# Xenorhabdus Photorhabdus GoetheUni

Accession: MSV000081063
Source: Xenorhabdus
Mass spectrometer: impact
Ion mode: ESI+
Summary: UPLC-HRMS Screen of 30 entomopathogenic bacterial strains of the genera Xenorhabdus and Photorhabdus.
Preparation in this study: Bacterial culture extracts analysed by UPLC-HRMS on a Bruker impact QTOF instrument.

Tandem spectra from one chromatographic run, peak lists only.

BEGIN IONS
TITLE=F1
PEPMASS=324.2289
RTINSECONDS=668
115.962 15
116.059 13
144.076 19
177.122 13
184.887 13
186.222 13
200.870 17
205.120 12
290.205 13
324.230 100
END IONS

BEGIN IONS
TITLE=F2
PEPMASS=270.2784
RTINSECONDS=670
97.968 3
102.089 19
103.093 3
126.977 3
131.968 2
139.109 2
144.080 5
158.154 67
159.158 8
270.279 100
END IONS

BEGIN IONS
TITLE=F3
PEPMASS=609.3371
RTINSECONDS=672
177.128 3
178.131 1
207.101 2
208.105 2
263.164 1
264.167 2
331.149 1
373.195 1
607.322 1
609.340 100
END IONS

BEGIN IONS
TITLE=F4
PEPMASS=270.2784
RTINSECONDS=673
97.075 1
102.089 11
130.155 2
140.147 2
142.121 2
158.154 58
158.204 1
159.158 7
214.216 3
270.279 100
END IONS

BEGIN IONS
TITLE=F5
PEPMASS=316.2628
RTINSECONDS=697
103.053 4
105.068 100
106.071 8
122.095 30
123.098 3
148.076 4
190.124 4
204.137 3
218.152 3
316.263 20
END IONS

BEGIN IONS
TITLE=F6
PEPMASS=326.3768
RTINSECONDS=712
95.084 2
97.099 1
105.068 13
106.072 2
109.098 1
122.095 1
184.206 3
186.221 23
187.223 3
326.377 100
END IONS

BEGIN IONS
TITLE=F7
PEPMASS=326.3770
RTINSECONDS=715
105.068 1
184.206 2
186.221 18
187.225 2
326.377 100
END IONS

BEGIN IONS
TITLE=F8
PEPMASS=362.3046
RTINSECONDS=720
95.085 3
105.068 100
106.072 7
122.095 37
148.075 27
190.124 4
204.138 3
344.293 49
345.297 14
358.366 7
END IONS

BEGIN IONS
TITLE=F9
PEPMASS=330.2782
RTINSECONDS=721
95.084 2
103.053 5
105.068 100
106.071 8
109.099 2
121.099 2
122.095 23
135.116 2
148.075 4
330.279 13
END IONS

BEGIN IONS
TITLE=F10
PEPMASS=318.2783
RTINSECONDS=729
95.084 1
97.099 1
103.052 4
105.068 100
106.071 7
109.099 1
122.095 29
123.098 2
214.216 2
318.278 21
END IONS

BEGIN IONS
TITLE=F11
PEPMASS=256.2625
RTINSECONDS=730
100.075 1
102.089 16
116.105 5
117.957 1
120.080 1
121.098 1
144.137 1
172.172 2
254.190 2
256.263 100
END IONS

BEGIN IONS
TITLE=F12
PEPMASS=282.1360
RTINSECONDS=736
222.115 24
223.120 6
229.123 13
231.120 10
241.123 16
243.120 14
252.126 100
253.129 7
264.125 5
282.136 5
END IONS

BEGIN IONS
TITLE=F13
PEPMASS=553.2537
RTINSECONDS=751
119.084 35
120.088 15
133.065 3
235.150 3
263.128 4
264.130 4
353.263 4
532.279 2
533.280 3
553.256 100
END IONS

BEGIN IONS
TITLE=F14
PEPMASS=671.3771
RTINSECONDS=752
112.085 28
133.084 32
141.113 100
267.122 50
323.186 86
342.269 44
433.189 29
459.281 30
489.245 28
545.307 28
END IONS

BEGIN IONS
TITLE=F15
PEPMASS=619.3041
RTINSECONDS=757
119.081 9
133.084 15
135.081 9
283.894 9
292.331 9
293.273 9
318.917 12
539.138 15
549.232 9
619.309 100
END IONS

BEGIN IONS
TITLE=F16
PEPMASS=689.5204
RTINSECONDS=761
133.085 38
226.950 56
295.117 47
313.272 25
353.271 73
354.270 100
355.275 62
359.742 30
541.316 25
551.506 28
END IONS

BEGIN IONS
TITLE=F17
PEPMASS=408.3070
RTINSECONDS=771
95.031 15
136.070 18
150.088 32
164.103 23
178.120 39
206.152 16
221.176 36
250.178 100
251.181 28
266.173 36
END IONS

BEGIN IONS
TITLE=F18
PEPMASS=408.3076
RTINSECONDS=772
108.040 13
136.071 10
150.087 12
178.120 22
192.135 12
206.152 17
221.175 28
250.177 100
251.181 17
266.173 27
END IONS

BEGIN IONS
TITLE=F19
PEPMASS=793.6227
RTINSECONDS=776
220.166 8
221.174 100
222.180 13
226.952 8
250.178 86
251.182 17
266.172 39
362.304 20
406.293 10
408.309 24
END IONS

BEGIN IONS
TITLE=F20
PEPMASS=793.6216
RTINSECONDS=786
164.105 7
206.151 8
220.165 18
221.174 100
222.179 13
226.953 7
250.176 57
266.173 21
362.300 8
408.310 12
END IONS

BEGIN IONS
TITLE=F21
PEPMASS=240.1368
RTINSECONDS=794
103.052 11
104.054 1
105.044 2
105.068 100
105.093 1
106.072 11
115.963 1
122.095 6
240.138 2
END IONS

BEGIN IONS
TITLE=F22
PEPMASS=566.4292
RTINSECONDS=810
241.022 10
254.144 30
255.144 10
386.278 8
387.275 100
387.777 44
388.275 37
388.776 15
389.275 11
507.280 9
END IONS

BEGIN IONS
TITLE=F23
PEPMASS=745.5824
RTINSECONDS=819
341.305 5
381.297 81
382.300 100
383.303 45
384.307 8
387.276 19
387.777 7
388.275 8
566.429 5
566.932 4
END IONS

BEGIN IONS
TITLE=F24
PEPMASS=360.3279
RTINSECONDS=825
95.084 3
97.099 2
103.052 4
105.068 100
106.072 8
109.099 2
122.095 36
123.098 3
256.264 3
360.326 42
END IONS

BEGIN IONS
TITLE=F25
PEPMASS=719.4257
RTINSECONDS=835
133.084 1
158.964 3
226.952 6
242.926 1
252.873 2
308.296 1
362.926 1
577.516 8
578.524 2
719.428 100
END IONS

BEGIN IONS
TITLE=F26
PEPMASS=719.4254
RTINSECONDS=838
95.086 1
158.962 1
226.949 3
242.926 1
265.966 1
362.926 1
577.519 5
578.522 3
579.531 1
719.428 100
END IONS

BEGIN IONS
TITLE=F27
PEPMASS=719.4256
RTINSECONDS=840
129.987 1
158.963 2
226.949 2
242.925 1
308.889 1
362.924 1
577.518 4
578.523 3
579.529 1
719.429 100
END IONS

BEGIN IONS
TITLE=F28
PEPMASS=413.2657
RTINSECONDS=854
107.964 3
123.116 4
129.986 3
158.964 2
171.007 3
189.015 8
207.027 2
301.141 35
302.147 3
413.266 100
END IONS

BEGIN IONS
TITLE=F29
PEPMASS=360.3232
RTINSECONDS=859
97.101 7
103.074 11
111.112 7
129.983 8
158.965 67
226.951 25
241.247 6
340.263 8
357.263 15
360.324 100
END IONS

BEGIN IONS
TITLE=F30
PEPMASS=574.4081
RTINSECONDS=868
99.115 29
133.087 100
158.963 40
177.113 66
205.107 44
221.141 35
226.950 39
265.964 29
371.228 35
503.307 25
END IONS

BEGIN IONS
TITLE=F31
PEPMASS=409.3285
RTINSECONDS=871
123.063 4
129.987 6
133.085 8
135.000 12
158.963 5
184.891 5
195.122 7
406.180 7
407.223 6
409.329 100
END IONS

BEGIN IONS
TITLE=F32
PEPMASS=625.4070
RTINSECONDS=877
119.084 100
120.086 11
133.063 13
265.194 11
439.204 17
495.265 49
496.267 12
551.326 40
552.330 20
607.391 20
END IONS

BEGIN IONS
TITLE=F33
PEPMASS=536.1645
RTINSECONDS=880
129.986 20
147.065 32
149.044 49
265.962 22
281.050 100
282.053 21
299.061 85
301.061 19
415.036 32
503.106 27
END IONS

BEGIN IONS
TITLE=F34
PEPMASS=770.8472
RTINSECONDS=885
129.985 11
141.112 7
158.963 33
226.951 100
227.954 6
265.961 17
362.927 29
430.915 18
441.304 6
457.322 7
END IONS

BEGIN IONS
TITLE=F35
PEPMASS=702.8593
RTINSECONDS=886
119.083 28
129.987 7
133.085 10
158.964 23
177.111 7
226.952 100
265.963 12
355.066 7
362.925 32
430.914 9
END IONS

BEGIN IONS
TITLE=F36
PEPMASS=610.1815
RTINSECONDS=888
149.044 15
221.084 29
239.095 13
266.999 18
281.051 24
299.063 19
355.070 100
356.070 31
357.069 18
400.983 15
END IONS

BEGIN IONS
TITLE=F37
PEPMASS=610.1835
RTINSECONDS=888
147.064 16
149.043 17
221.084 29
239.094 25
266.999 21
281.052 31
299.062 22
355.070 100
356.069 33
357.067 22
END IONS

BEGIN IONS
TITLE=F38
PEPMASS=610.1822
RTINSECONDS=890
149.044 17
221.085 27
239.095 18
266.998 15
281.051 24
285.010 12
299.061 17
355.070 100
356.071 34
357.068 20
END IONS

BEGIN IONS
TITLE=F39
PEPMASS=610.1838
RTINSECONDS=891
147.065 17
149.043 21
221.084 28
239.095 19
266.998 16
281.051 20
299.062 14
355.070 100
356.070 30
357.069 20
END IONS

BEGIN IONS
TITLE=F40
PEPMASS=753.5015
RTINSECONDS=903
101.069 100
102.090 7
106.949 5
129.986 7
157.085 4
158.964 17
226.951 13
388.355 4
619.526 16
620.529 8
END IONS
